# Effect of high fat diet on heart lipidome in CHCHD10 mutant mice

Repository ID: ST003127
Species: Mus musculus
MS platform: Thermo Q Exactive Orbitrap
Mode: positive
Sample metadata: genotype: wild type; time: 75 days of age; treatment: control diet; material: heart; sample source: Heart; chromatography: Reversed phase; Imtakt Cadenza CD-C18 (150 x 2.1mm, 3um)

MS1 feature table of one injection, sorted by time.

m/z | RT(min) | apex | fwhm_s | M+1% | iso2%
826.6642 | 20.59 | 1.8e6 | 14 | 49 | -
636.6001 | 20.59 | 1.5e6 | 12 | 44 | -
665.6538 | 20.59 | 4.9e5 | 7 | - | -
624.2358 | 20.61 | 3.4e6 | 9 | 59 | 44
630.5220 | 20.61 | 2.6e6 | 9 | 41 | 20
798.6009 | 20.61 | 2.5e6 | 11 | 52 | 14
744.6254 | 20.61 | 2.2e6 | 13 | 48 | 13
717.5419 | 20.61 | 2.1e6 | 16 | - | -
693.6860 | 20.61 | 1.5e6 | 8 | 53 | -
679.6706 | 20.61 | 1.4e6 | 8 | 46 | -
556.5447 | 20.61 | 7.8e5 | 8 | 42 | -
719.5454 | 20.61 | 5.9e5 | 15 | - | -
733.5165 | 20.61 | 5.6e5 | 18 | - | -
1184.1251 | 20.61 | 5.4e5 | 7 | 79 | -
821.5864 | 20.61 | 3.6e5 | 7 | - | -
740.5915 | 20.61 | 3.2e5 | 9 | - | -
737.0575 | 20.61 | 2.7e5 | 23 | - | -
665.5110 | 20.63 | 5.1e6 | 8 | 44 | -
946.7180 | 20.63 | 2.4e6 | 9 | 67 | 22
650.6182 | 20.63 | 7.3e5 | 8 | 49 | -
878.6611 | 20.63 | 3.5e5 | 7 | - | -
710.5024 | 20.63 | 3.2e5 | 13 | - | -
707.5006 | 20.65 | 4.5e6 | 9 | 40 | -
968.6996 | 20.65 | 2.0e6 | 8 | 63 | 20
682.4885 | 20.65 | 7.9e5 | 8 | - | -
865.6472 | 20.65 | 7.5e5 | 14 | - | -
923.6064 | 20.65 | 6.4e5 | 12 | 57 | -
848.6513 | 20.65 | 5.4e5 | 7 | - | -
698.5937 | 20.65 | 4.2e5 | 18 | - | -
822.6363 | 20.65 | 2.9e5 | 7 | - | -
807.6078 | 20.67 | 4.5e6 | 16 | - | -
800.6496 | 20.67 | 4.2e6 | 11 | 54 | 11
892.6781 | 20.67 | 3.0e6 | 12 | 60 | 18
669.5448 | 20.67 | 1.9e6 | 11 | 36 | -
726.5406 | 20.67 | 1.0e6 | 9 | 37 | -
644.5963 | 20.67 | 5.9e5 | 8 | - | -
626.5868 | 20.67 | 4.6e5 | 5 | - | -
928.7079 | 20.67 | 3.6e5 | 6 | 60 | -
912.6036 | 20.67 | 3.6e5 | 8 | - | -
387.2890 | 20.67 | 3.5e5 | 7 | - | -
715.6738 | 20.67 | 3.5e5 | 11 | - | -
906.6182 | 20.67 | 3.4e5 | 11 | - | -
651.5339 | 20.67 | 3.2e5 | 6 | - | -
704.5583 | 20.69 | 5.4e6 | 9 | 42 | -
802.5721 | 20.69 | 4.3e6 | 9 | 54 | -
854.6035 | 20.69 | 1.9e6 | 12 | 55 | -
753.5597 | 20.69 | 1.4e6 | 11 | - | -
920.6418 | 20.69 | 1.3e6 | 9 | 53 | -
746.6046 | 20.69 | 1.3e6 | 12 | - | -
776.5943 | 20.69 | 7.1e5 | 8 | 38 | -
828.6893 | 20.69 | 6.7e5 | 14 | 49 | -
1022.7492 | 20.69 | 5.1e5 | 8 | 77 | -
818.5466 | 20.69 | 4.0e5 | 8 | - | -
759.5343 | 20.69 | 2.9e5 | 5 | - | -
809.6158 | 20.69 | 2.6e5 | 11 | - | -
854.6606 | 20.70 | 5.6e5 | 10 | 66 | -
836.1678 | 20.70 | 5.2e5 | 6 | - | -
874.6990 | 20.70 | 5.1e5 | 7 | 71 | -
744.2063 | 20.70 | 3.3e5 | 6 | - | -
812.6132 | 20.72 | 3.7e6 | 11 | - | -
1191.7791 | 20.72 | 8.7e5 | 24 | 74 | -
903.6537 | 20.72 | 7.1e5 | 9 | 66 | -
832.6557 | 20.72 | 3.2e5 | 8 | - | -
866.6613 | 20.74 | 3.9e6 | 9 | 57 | -
738.6013 | 20.74 | 1.8e6 | 12 | 56 | -
775.6686 | 20.74 | 1.5e6 | 13 | 55 | -
876.6827 | 20.74 | 1.0e6 | 10 | 45 | -
872.6360 | 20.74 | 7.1e5 | 18 | 59 | 60
363.2889 | 20.74 | 5.3e5 | 8 | - | -
627.5346 | 20.74 | 4.7e5 | 10 | - | -
647.5013 | 20.76 | 6.4e5 | 14 | - | -
625.5169 | 20.76 | 5.0e5 | 12 | - | -
803.6745 | 20.76 | 2.8e5 | 5 | - | -
642.5449 | 20.78 | 3.0e6 | 12 | 48 | -
645.5440 | 20.78 | 2.7e6 | 11 | 48 | 11
819.6939 | 20.78 | 1.8e6 | 9 | 42 | -
770.6422 | 20.78 | 1.1e6 | 16 | 53 | -
648.5544 | 20.78 | 3.9e5 | 11 | - | -
604.5774 | 20.80 | 5.4e6 | 9 | - | -
588.5572 | 20.80 | 3.8e6 | 8 | 43 | 10
385.2732 | 20.80 | 2.2e6 | 11 | 29 | -
569.5401 | 20.80 | 2.0e6 | 9 | - | -
1198.0881 | 20.80 | 1.7e6 | 11 | 58 | -
633.6165 | 20.80 | 1.1e6 | 12 | - | -
345.3266 | 20.80 | 1.0e6 | 9 | - | -
822.6552 | 20.80 | 6.0e5 | 15 | 107 | -
807.1420 | 20.80 | 5.1e5 | 6 | - | -
752.5939 | 20.80 | 4.3e5 | 12 | - | -
868.6771 | 20.82 | 4.6e6 | 12 | 58 | 23
846.6208 | 20.82 | 2.6e6 | 13 | 54 | 38
609.5333 | 20.82 | 1.6e6 | 12 | - | -
668.5606 | 20.82 | 1.2e6 | 11 | 63 | -
839.6957 | 20.82 | 1.1e6 | 12 | 67 | -
598.5404 | 20.82 | 5.3e5 | 9 | - | -
800.6717 | 20.82 | 5.3e5 | 7 | - | -
647.6302 | 20.82 | 4.3e5 | 11 | - | -
851.6736 | 20.82 | 4.1e5 | 11 | - | -
877.6393 | 20.84 | 9.8e5 | 14 | 80 | -
706.5697 | 20.84 | 8.0e5 | 18 | - | -
845.7205 | 20.84 | 4.3e5 | 9 | - | -
887.5896 | 20.84 | 4.1e5 | 6 | - | -
732.5856 | 20.86 | 2.9e6 | 18 | 47 | 13
783.6090 | 20.86 | 2.0e6 | 11 | - | -
634.6189 | 20.86 | 3.7e5 | 9 | - | -
685.5046 | 20.86 | 3.3e5 | 21 | - | -
871.6182 | 20.86 | 3.1e5 | 9 | - | -
392.2872 | 20.86 | 3.1e5 | 31 | - | -
891.6649 | 20.86 | 2.9e5 | 8 | - | -
810.1505 | 20.88 | 1.1e6 | 11 | - | -
587.5503 | 20.88 | 4.2e5 | 9 | - | -
867.6064 | 20.88 | 3.2e5 | 8 | - | -
918.7582 | 20.88 | 3.1e5 | 7 | - | -
1165.7637 | 20.88 | 3.0e5 | 9 | - | -
894.6271 | 20.90 | 2.0e6 | 14 | 47 | 28
732.6255 | 20.90 | 1.3e6 | 21 | 51 | 16
762.6370 | 20.90 | 8.1e5 | 9 | 44 | -
996.7334 | 20.90 | 5.9e5 | 13 | 64 | -
629.5113 | 20.90 | 5.6e5 | 15 | - | -
868.6069 | 20.90 | 5.0e5 | 15 | 85 | -
893.6172 | 20.90 | 3.1e5 | 6 | - | -
755.5760 | 20.90 | 2.8e5 | 8 | - | -
778.5720 | 20.92 | 2.4e6 | 11 | - | -
848.6568 | 20.92 | 4.9e5 | 8 | - | -
920.6412 | 20.92 | 4.2e5 | 17 | - | -
590.5478 | 20.92 | 3.3e5 | 7 | - | -
568.5663 | 20.94 | 1.1e6 | 8 | 41 | -
845.6746 | 20.94 | 3.0e5 | 13 | - | -
588.5326 | 20.94 | 2.9e5 | 12 | - | -
631.4689 | 20.94 | 2.6e5 | 7 | - | -
733.5165 | 20.96 | 1.8e6 | 10 | 45 | 18
615.4956 | 20.96 | 9.6e5 | 14 | 36 | -
832.6205 | 20.96 | 7.0e5 | 10 | - | -
367.3202 | 20.96 | 5.8e5 | 8 | - | -
904.6806 | 20.96 | 4.8e5 | 8 | 67 | -
742.6173 | 20.96 | 4.1e5 | 14 | - | -
800.5547 | 20.96 | 4.0e5 | 18 | 50 | -
997.3090 | 20.96 | 3.8e5 | 8 | 89 | 54
793.6132 | 20.96 | 2.9e5 | 9 | - | -
717.5420 | 20.98 | 5.4e6 | 10 | 47 | -
822.6416 | 20.98 | 1.9e6 | 8 | 44 | -
665.4900 | 20.98 | 5.7e5 | 9 | 42 | -
311.2367 | 20.98 | 3.6e5 | 8 | - | -
764.6142 | 20.98 | 3.4e5 | 11 | 54 | -
627.5351 | 21.00 | 4.1e6 | 9 | 41 | 11
644.5610 | 21.00 | 3.0e6 | 14 | 37 | -
669.5449 | 21.00 | 2.1e6 | 8 | 43 | -
609.5232 | 21.00 | 7.2e5 | 6 | - | -
918.6943 | 21.00 | 3.2e5 | 12 | 66 | -
1190.0982 | 21.00 | 2.8e5 | 7 | - | -
649.5163 | 21.02 | 2.5e6 | 12 | 42 | -
341.3047 | 21.02 | 1.8e6 | 9 | 24 | -
670.5767 | 21.02 | 9.5e5 | 9 | - | -
675.5324 | 21.02 | 7.2e5 | 9 | 49 | -
728.6192 | 21.02 | 5.1e5 | 6 | - | -
822.5984 | 21.02 | 5.1e5 | 13 | 52 | -
776.5050 | 21.02 | 4.1e5 | 7 | - | -
602.5477 | 21.04 | 4.6e6 | 9 | 41 | 10
796.5822 | 21.04 | 2.7e6 | 11 | 48 | -
828.5876 | 21.04 | 2.0e6 | 9 | 47 | -
800.6154 | 21.04 | 2.0e6 | 11 | 47 | -
683.5008 | 21.04 | 1.9e6 | 28 | 43 | -
828.6482 | 21.04 | 1.8e6 | 22 | 64 | -
564.6441 | 21.04 | 1.7e6 | 9 | 41 | -
653.5503 | 21.04 | 1.6e6 | 9 | 41 | -
850.6309 | 21.04 | 1.3e6 | 7 | - | -
624.5557 | 21.04 | 1.1e6 | 18 | 43 | -
782.6496 | 21.04 | 7.9e5 | 12 | 50 | -
717.6224 | 21.04 | 6.8e5 | 9 | - | -
389.3045 | 21.04 | 6.2e5 | 9 | - | -
730.6340 | 21.04 | 6.0e5 | 7 | - | -
756.6330 | 21.04 | 5.8e5 | 17 | 41 | -
902.6983 | 21.04 | 5.5e5 | 12 | 56 | -
624.6016 | 21.04 | 3.5e5 | 5 | - | -
681.6858 | 21.04 | 3.4e5 | 8 | - | -
833.6003 | 21.04 | 3.3e5 | 4 | - | -
785.2320 | 21.04 | 3.0e5 | 7 | 81 | -
709.5165 | 21.06 | 4.7e6 | 11 | 48 | 16
671.5591 | 21.06 | 2.7e6 | 11 | 60 | 14
650.5715 | 21.06 | 1.9e6 | 11 | 50 | 12
758.6015 | 21.06 | 1.2e6 | 19 | 42 | -
818.5635 | 21.06 | 6.6e5 | 11 | 44 | -
909.7070 | 21.06 | 5.1e5 | 14 | - | -
632.5978 | 21.06 | 3.3e5 | 18 | - | -
850.5688 | 21.06 | 3.0e5 | 12 | 60 | -
778.5190 | 21.06 | 2.7e5 | 11 | - | -
612.5922 | 21.08 | 2.1e6 | 11 | 42 | 11
748.5847 | 21.08 | 2.1e6 | 9 | 50 | 11
655.5267 | 21.08 | 8.2e5 | 11 | 45 | -
728.5952 | 21.08 | 7.6e5 | 22 | 50 | -
770.5668 | 21.08 | 6.1e5 | 12 | 40 | -
895.6971 | 21.08 | 3.1e5 | 14 | 63 | -
831.5904 | 21.08 | 3.0e5 | 9 | - | -
1167.1065 | 21.08 | 2.7e5 | 6 | 86 | -
634.5739 | 21.10 | 9.7e5 | 11 | 51 | -
310.3100 | 21.10 | 6.8e5 | 11 | - | -
745.6222 | 21.10 | 3.6e5 | 11 | - | -
720.6717 | 21.10 | 3.6e5 | 11 | - | -
758.6414 | 21.10 | 3.5e5 | 20 | - | -
816.7019 | 21.12 | 5.3e6 | 11 | 28 | 8
638.6554 | 21.12 | 4.8e6 | 11 | 42 | 12
